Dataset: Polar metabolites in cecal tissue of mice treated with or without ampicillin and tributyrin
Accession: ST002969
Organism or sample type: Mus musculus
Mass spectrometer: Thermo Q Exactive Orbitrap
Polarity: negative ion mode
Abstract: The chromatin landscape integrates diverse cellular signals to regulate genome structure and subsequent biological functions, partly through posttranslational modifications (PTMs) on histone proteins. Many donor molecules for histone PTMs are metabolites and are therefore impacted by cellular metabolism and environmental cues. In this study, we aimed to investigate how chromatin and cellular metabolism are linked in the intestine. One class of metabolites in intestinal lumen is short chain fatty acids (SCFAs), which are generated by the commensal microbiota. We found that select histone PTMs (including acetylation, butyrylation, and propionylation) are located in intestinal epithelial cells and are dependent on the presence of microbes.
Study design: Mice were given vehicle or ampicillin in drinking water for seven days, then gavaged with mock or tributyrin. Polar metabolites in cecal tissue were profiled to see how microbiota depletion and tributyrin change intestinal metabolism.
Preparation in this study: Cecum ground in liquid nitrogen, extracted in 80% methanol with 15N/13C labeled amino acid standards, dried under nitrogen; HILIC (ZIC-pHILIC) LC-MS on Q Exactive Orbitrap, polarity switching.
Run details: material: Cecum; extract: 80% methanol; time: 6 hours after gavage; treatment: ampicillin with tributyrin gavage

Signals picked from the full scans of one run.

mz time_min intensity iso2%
145.070 7.17 5.1e4 -
466.102 7.18 2.1e5 -
136.991 7.21 1.4e5 -
180.034 7.21 1.1e5 -
128.942 7.21 9.8e4 -
170.997 7.21 9.0e4 -
713.353 7.21 4.8e4 -
72.994 7.24 2.0e5 -
259.076 7.24 1.3e5 -
329.085 7.24 5.8e4 -
304.063 7.24 5.6e4 -
186.150 7.24 4.8e4 -
79.957 7.24 3.8e4 -
543.242 7.24 2.2e5 5
497.237 7.24 1.0e5 -
625.273 7.24 8.3e4 10
690.330 7.24 5.6e4 -
764.334 7.24 5.6e4 13
808.270 7.24 4.7e4 10
636.289 7.24 4.3e4 -
555.169 7.24 3.8e4 -
615.355 7.24 3.7e4 -
720.428 7.24 3.6e4 -
144.103 7.27 2.4e5 -
135.044 7.27 2.3e5 -
302.066 7.27 1.5e5 -
121.030 7.27 1.3e5 -
114.936 7.27 1.2e5 -
145.014 7.27 6.6e4 -
295.609 7.27 6.0e4 -
232.155 7.27 5.6e4 -
230.140 7.27 4.6e4 -
317.640 7.27 4.3e4 -
159.030 7.27 3.6e4 -
504.222 7.27 1.1e5 -
477.178 7.27 7.2e4 -
526.173 7.27 4.7e4 -
761.427 7.27 4.4e4 29
532.276 7.27 4.1e4 -
349.002 7.30 1.7e5 -
